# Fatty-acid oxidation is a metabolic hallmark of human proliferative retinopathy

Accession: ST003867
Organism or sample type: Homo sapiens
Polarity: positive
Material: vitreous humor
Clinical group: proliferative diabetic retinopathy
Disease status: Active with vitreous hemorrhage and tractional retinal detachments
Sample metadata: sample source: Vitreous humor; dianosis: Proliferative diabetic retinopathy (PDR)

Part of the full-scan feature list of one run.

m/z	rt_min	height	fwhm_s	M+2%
205.086	8.39	1.3e5	30	-
112.037	8.39	1.1e5	3	-
351.136	8.40	2.4e5	3	-
217.107	8.41	6.3e5	5	-
220.067	8.41	5.3e5	5	-
171.036	8.41	4.2e5	7	-
113.071	8.41	2.1e5	6	-
236.041	8.41	1.1e5	5	-
215.089	8.41	1.1e5	29	-
198.085	8.42	1.2e6	5	-
243.183	8.42	2.2e5	2	-
255.984	8.42	9.9e4	5	-
240.102	8.42	4.1e5	5	-
214.059	8.42	1.4e5	4	-
113.060	8.42	1.1e5	16	-
139.988	8.43	1.3e6	4	-
70.065	8.43	2.0e5	13	-
226.951	8.43	1.8e5	9	-
300.201	8.43	1.3e5	10	-
247.173	8.44	1.2e5	3	-
186.981	8.45	1.2e6	5	-
158.964	8.45	1.0e5	4	-
141.000	8.46	9.0e5	56	-
217.107	8.46	6.8e5	3	-
276.144	8.46	6.4e5	5	-
90.977	8.46	1.8e5	11	-
371.101	8.46	1.7e5	24	-
160.023	8.46	1.7e5	36	-
181.047	8.46	1.3e5	4	-
189.123	8.46	1.3e5	4	-
240.120	8.47	3.5e5	3	-
159.065	8.47	2.4e5	4	-
85.028	8.47	1.2e5	3	-
256.094	8.47	1.1e5	4	-
116.071	8.48	9.6e5	10	-
141.983	8.48	7.7e5	5	-
101.071	8.48	1.1e5	12	-
219.136	8.48	1.0e5	4	-
160.097	8.49	1.3e6	4	-
145.954	8.49	5.9e5	5	-
198.053	8.49	4.7e5	4	7
182.079	8.49	3.2e5	4	-
175.108	8.49	2.4e5	5	-
142.086	8.49	2.0e5	36	-
114.066	8.49	7.1e5	6	-
118.065	8.49	6.3e5	2	-
140.962	8.49	5.2e5	15	-
217.107	8.50	6.6e5	3	-
306.895	8.52	1.7e5	12	-
161.136	8.53	1.5e6	4	-
181.988	8.53	6.3e5	15	-
276.119	8.53	5.6e5	5	-
187.984	8.53	1.3e5	9	-
127.968	8.53	1.2e5	8	-
302.196	8.53	1.1e5	5	-
171.149	8.54	1.6e6	13	-
161.038	8.54	1.1e6	4	4
188.978	8.54	3.5e5	8	25
182.022	8.54	2.0e5	8	-
116.972	8.54	1.7e5	11	-
147.952	8.54	1.3e5	9	-
161.969	8.55	5.1e5	10	-
99.512	8.55	2.4e5	10	-
114.956	8.55	2.3e5	10	-
228.196	8.55	2.3e5	64	-
163.965	8.55	2.1e5	9	-
115.964	8.55	1.9e5	12	-
181.014	8.55	1.5e5	11	-
98.961	8.55	1.3e5	7	-
118.086	8.55	1.2e6	5	-
111.020	8.55	5.8e5	10	-
226.012	8.55	4.4e5	9	41
195.101	8.55	1.3e5	34	-
100.076	8.56	4.4e5	52	-
125.972	8.56	2.5e5	10	-
112.018	8.56	2.4e5	9	-
180.102	8.56	1.0e5	4	-
100.112	8.57	1.2e5	24	-
151.035	8.58	6.1e5	2	-
214.085	8.59	1.0e5	7	-
110.009	8.60	1.6e6	2	-
128.019	8.60	9.9e5	2	-
105.074	8.60	1.4e5	4	-
206.140	8.61	5.3e5	9	-
266.152	8.61	1.4e5	12	-
123.040	8.62	1.3e6	2	-
149.023	8.62	6.2e5	17	-
165.113	8.62	1.4e5	18	-
169.046	8.62	1.4e6	2	-
94.545	8.62	3.9e5	2	-
307.122	8.62	1.6e5	4	-
82.014	8.63	1.6e6	2	-
83.037	8.63	3.8e5	2	-
298.966	8.63	2.6e5	5	-
267.019	8.63	1.7e5	2	-
300.961	8.63	1.1e5	6	-
144.982	8.64	1.3e6	14	-
166.086	8.64	4.2e5	26	-
257.939	8.64	3.3e5	6	42
300.202	8.64	1.1e5	16	-
164.067	8.65	3.8e5	6	-
286.958	8.65	3.6e5	5	-
194.059	8.65	3.6e5	7	-
170.046	8.65	3.5e5	6	-
114.558	8.65	3.4e5	6	-
135.101	8.65	3.1e5	52	-
73.532	8.65	2.9e5	4	-
151.246	8.65	1.9e5	6	-
425.952	8.65	1.6e5	4	-
424.955	8.65	1.4e5	4	-
327.985	8.65	1.3e5	4	-
150.825	8.65	1.2e5	6	-
243.000	8.66	1.3e6	4	15
95.044	8.66	9.6e5	5	-
94.545	8.66	9.5e5	6	-
224.990	8.66	7.8e5	4	14
291.976	8.66	6.0e5	6	27
83.037	8.66	5.2e5	3	-
337.969	8.66	4.0e5	4	35
268.948	8.66	3.7e5	4	-
83.014	8.66	2.6e5	5	-
423.955	8.66	2.5e5	4	-
218.984	8.66	2.2e5	4	-
240.953	8.66	2.1e5	4	-
203.006	8.66	1.7e5	6	-
323.091	8.66	1.6e5	6	-
378.996	8.66	1.5e5	4	-
287.959	8.66	1.5e5	4	-
155.030	8.66	1.0e5	6	-
309.974	8.67	5.8e5	4	36
94.547	8.67	5.5e5	6	-
141.051	8.67	3.5e5	5	-
100.024	8.67	3.3e5	5	-
200.973	8.67	3.2e5	4	19
270.945	8.67	1.9e5	5	-
250.950	8.67	1.8e5	5	-
269.011	8.67	1.7e5	5	-
182.962	8.67	1.7e5	5	-
91.542	8.67	1.6e5	6	-
314.953	8.67	1.6e5	4	-
288.956	8.67	1.6e5	4	-
400.939	8.67	1.5e5	4	-
111.006	8.67	1.3e5	4	-
173.081	8.67	1.2e5	19	-
258.963	8.67	1.2e5	3	-
245.994	8.67	1.2e5	5	-
165.051	8.67	1.2e5	6	-
180.073	8.67	1.0e5	6	-
83.536	8.68	6.0e5	5	-
268.960	8.68	4.1e5	6	-
146.030	8.68	3.6e5	7	-
193.063	8.68	3.5e5	6	-
355.980	8.68	2.5e5	5	-
268.013	8.68	2.5e5	5	-
193.065	8.68	2.1e5	6	-
262.165	8.68	2.0e5	5	-
269.948	8.68	1.4e5	4	-
357.977	8.68	1.3e5	4	-
356.980	8.68	1.0e5	5	-
144.102	8.69	5.6e5	5	-
197.041	8.69	5.3e5	4	15
163.123	8.69	3.4e5	5	-
262.128	8.69	3.1e5	4	-
306.042	8.69	1.3e5	4	-
83.060	8.69	1.6e6	3	-
124.041	8.69	4.7e5	4	-
130.063	8.69	1.8e5	5	-
238.067	8.70	1.8e5	5	-
215.051	8.70	1.3e5	4	-
245.161	8.71	1.6e5	5	-
114.091	8.72	7.1e5	7	-
130.086	8.72	5.9e5	5	-
219.174	8.72	1.1e5	12	-
125.986	8.73	1.0e6	34	-
166.053	8.74	2.6e5	6	-
151.032	8.74	1.8e5	3	-
260.149	8.74	1.8e5	5	-
146.092	8.74	1.5e5	4	-
102.034	8.76	8.8e5	2	-
118.065	8.76	6.6e5	32	-
90.526	8.76	6.5e5	2	-
198.940	8.76	1.7e5	6	-
214.095	8.76	1.3e5	5	-
239.966	8.77	7.5e5	5	14
280.993	8.77	4.1e5	4	15
216.950	8.77	2.0e5	4	-
266.927	8.77	1.6e5	4	-
114.091	8.78	7.1e5	8	-
330.170	8.78	3.5e5	6	-
81.520	8.78	3.3e5	2	-
176.128	8.79	2.8e5	4	-
257.977	8.79	2.7e5	5	-
250.178	8.79	2.0e5	18	-
102.535	8.79	1.7e5	5	-
204.200	8.79	1.5e5	3	-
70.013	8.79	1.5e5	3	-
146.053	8.79	1.3e5	4	-
172.133	8.79	1.2e5	9	-
126.983	8.79	1.2e5	13	-
122.547	8.80	6.7e5	10	-
273.917	8.80	1.4e5	9	-
85.028	8.81	1.1e6	4	-
152.947	8.81	5.5e5	15	-
81.521	8.81	3.4e5	2	-
183.005	8.81	2.5e5	5	-
232.928	8.82	8.6e5	8	-
205.120	8.82	8.0e5	5	-
242.079	8.82	7.4e5	5	-
99.531	8.82	5.4e5	10	-
203.793	8.82	3.9e5	4	-
203.790	8.82	1.8e5	4	-
102.970	8.82	1.7e5	9	-
259.937	8.82	1.4e5	5	-
119.068	8.82	1.2e5	3	-
129.979	8.83	9.2e5	10	-
185.023	8.83	7.8e5	10	-
296.971	8.83	7.7e5	8	-
273.955	8.83	7.0e5	9	-
111.039	8.83	6.9e5	9	-
171.006	8.83	4.5e5	12	-
300.915	8.83	2.0e5	13	-
88.952	8.83	1.7e5	11	-
217.088	8.83	1.2e5	3	-
202.714	8.83	1.2e5	3	-
157.083	8.83	1.1e5	11	-
112.978	8.83	1.1e5	4	-
208.039	8.83	9.0e5	12	-
282.905	8.83	6.5e5	16	-
73.065	8.83	1.5e5	55	-
97.991	8.83	1.4e5	9	-
91.027	8.83	1.3e5	10	-
160.133	8.84	1.2e6	5	-
344.875	8.84	3.8e5	8	-
385.902	8.84	2.9e5	7	-
79.018	8.84	2.9e5	9	-
127.982	8.84	2.9e5	10	-
474.833	8.84	1.8e5	7	-
156.102	8.84	1.5e5	4	-
145.000	8.84	1.3e5	12	-
132.077	8.84	1.1e5	3	-
218.910	8.84	1.1e5	8	-
70.013	8.85	2.1e5	2	-
323.931	8.85	2.1e5	12	-
168.010	8.85	1.6e5	12	-
362.886	8.85	1.6e5	9	-
394.858	8.86	1.8e5	12	-
102.535	8.86	1.6e5	3	-
262.165	8.87	7.6e5	5	-
193.974	8.87	2.8e5	15	-
118.086	8.88	1.0e6	3	-
83.060	8.88	5.8e5	44	-
125.984	8.90	2.3e5	6	-
412.862	8.90	1.7e5	12	-
266.152	8.90	1.6e5	14	-
129.052	8.90	1.2e5	15	-
167.009	8.90	1.1e5	9	-
144.982	8.90	1.3e6	26	-
166.086	8.90	3.1e5	6	-
146.980	8.91	5.7e5	45	-
141.000	8.92	8.5e5	20	-
138.055	8.92	5.1e5	2	-
229.129	8.92	1.5e5	5	-
214.095	8.92	1.0e5	6	-
114.091	8.93	7.5e5	16	-
217.107	8.94	6.6e5	13	-
138.055	8.95	1.3e6	4	-
141.066	8.95	1.2e6	3	-
248.149	8.96	7.9e5	5	-
102.091	8.96	1.6e5	8	-
123.092	8.96	7.6e5	8	-
235.169	8.96	1.2e5	15	-
230.140	8.97	1.0e5	7	-
200.068	8.98	7.1e5	5	-
125.021	8.98	3.3e5	4	-
350.892	8.99	3.4e5	22	-
353.219	8.99	2.9e5	7	-
143.081	8.99	2.6e5	4	-
283.175	8.99	1.8e5	39	-
162.347	9.00	1.0e6	5	-
161.879	9.00	6.6e5	5	-
323.217	9.00	2.9e5	4	-
161.877	9.00	2.8e5	6	-
81.520	9.00	2.6e5	3	-
345.199	9.00	2.5e5	3	-
102.091	9.00	2.2e5	6	-
103.039	9.00	2.2e5	3	-
161.114	9.00	1.9e5	2	-
173.081	9.00	1.2e5	20	-
301.173	9.01	1.5e6	5	-
188.128	9.02	2.5e5	7	-
80.049	9.02	1.2e5	5	-
162.119	9.03	5.0e5	7	-
158.040	9.03	3.4e5	3	-
269.124	9.03	1.4e5	4	-
273.121	9.03	7.9e5	4	-
162.121	9.03	2.6e5	6	-
418.252	9.03	1.9e5	3	-
215.089	9.03	1.4e5	3	-
202.038	9.04	2.3e5	4	-
258.144	9.04	2.0e5	2	-
220.934	9.05	3.1e5	19	-
118.712	9.05	2.5e5	3	-
117.465	9.06	2.7e5	4	-
140.996	9.06	1.7e5	7	-
117.882	9.06	1.5e5	4	-
75.100	9.07	1.5e5	3	-
102.034	9.08	4.9e5	5	-
141.000	9.09	8.4e5	9	-
288.922	9.10	2.7e5	13	-
214.084	9.10	1.1e5	4	-
103.956	9.11	1.3e5	10	-
215.093	9.13	1.6e6	158	-
90.977	9.15	1.2e5	7	-
171.149	9.16	1.6e6	2	-
144.982	9.16	1.2e6	16	-
241.031	9.17	6.7e5	8	7
217.107	9.17	6.6e5	4	-
129.052	9.17	1.4e5	6	-
214.084	9.17	1.0e5	4	-
250.178	9.17	1.8e5	7	-
162.109	9.18	1.7e5	7	-
166.086	9.19	3.7e5	8	-
229.118	9.20	1.8e5	7	-
100.076	9.21	4.3e5	14	-
214.095	9.21	1.0e5	8	-
171.149	9.22	1.6e6	3	-
158.092	9.22	8.5e5	2	-
70.065	9.22	1.9e5	3	-
292.198	9.23	5.1e5	6	-
281.053	9.23	3.0e5	8	-
73.065	9.23	1.5e5	13	-
215.089	9.23	1.0e5	10	-
157.108	9.24	3.3e5	3	-
175.126	9.24	2.9e5	3	90
235.057	9.24	1.6e5	8	-
158.092	9.25	1.6e6	5	-
213.075	9.25	6.5e5	8	9
387.177	9.25	3.3e5	6	-
409.159	9.25	2.6e5	6	-
180.074	9.25	2.0e5	5	-
127.098	9.25	1.7e5	9	-
405.150	9.25	1.6e5	4	-
477.146	9.25	1.2e5	6	-
213.066	9.25	1.1e5	6	-
114.091	9.26	7.6e5	11	-
179.090	9.26	6.1e5	7	-
393.194	9.26	5.6e5	5	-
259.071	9.26	4.5e5	6	-
175.382	9.26	3.5e5	6	-
174.857	9.26	2.1e5	6	-
254.092	9.26	1.9e5	7	-
605.253	9.26	1.7e5	3	-
561.289	9.26	1.7e5	4	-
583.271	9.26	1.5e5	4	-
372.209	9.26	1.3e5	4	-
189.134	9.27	1.3e6	2	-
212.074	9.27	2.5e5	117	-
403.150	9.27	1.8e5	5	-
130.097	9.28	1.5e6	7	-
277.082	9.28	1.1e5	6	-
114.103	9.28	1.0e5	6	-
144.102	9.29	4.3e5	2	-
300.098	9.29	1.5e5	6	-
219.083	9.30	1.0e6	8	-
217.155	9.30	2.5e5	5	-
415.176	9.30	1.6e5	6	-
385.228	9.31	1.1e5	4	-
175.110	9.31	1.5e5	4	-
175.129	9.31	1.1e5	10	-
132.102	9.33	9.7e5	5	-
157.108	9.33	1.7e5	4	-
145.105	9.36	1.3e6	5	-
177.061	9.36	6.8e5	6	-
212.103	9.36	3.4e5	8	-
318.214	9.36	2.8e5	5	-
217.049	9.36	2.3e5	5	-
70.065	9.37	1.0e6	7	-
84.960	9.37	8.5e5	8	-
217.107	9.37	7.4e5	12	-
149.023	9.37	6.7e5	5	-
155.079	9.37	3.4e5	8	-
239.031	9.37	1.9e5	6	-
112.087	9.37	1.6e5	9	-
195.102	9.37	1.4e5	91	-
163.108	9.37	1.1e5	8	-
166.084	9.37	1.0e5	5	-
258.076	9.37	1.0e5	6	-
141.113	9.38	1.8e5	9	-
144.105	9.38	1.1e5	4	-
171.149	9.39	1.6e6	13	-
114.091	9.40	7.2e5	4	-
214.095	9.41	1.0e5	14	-
141.000	9.43	8.3e5	9	-
367.143	9.43	1.0e5	5	-
253.047	9.44	1.8e5	10	-
226.086	9.45	1.5e5	7	-
84.960	9.46	7.0e5	4	-
353.147	9.46	2.5e5	6	-
477.270	9.46	1.5e5	4	-
132.077	9.46	1.4e5	10	-
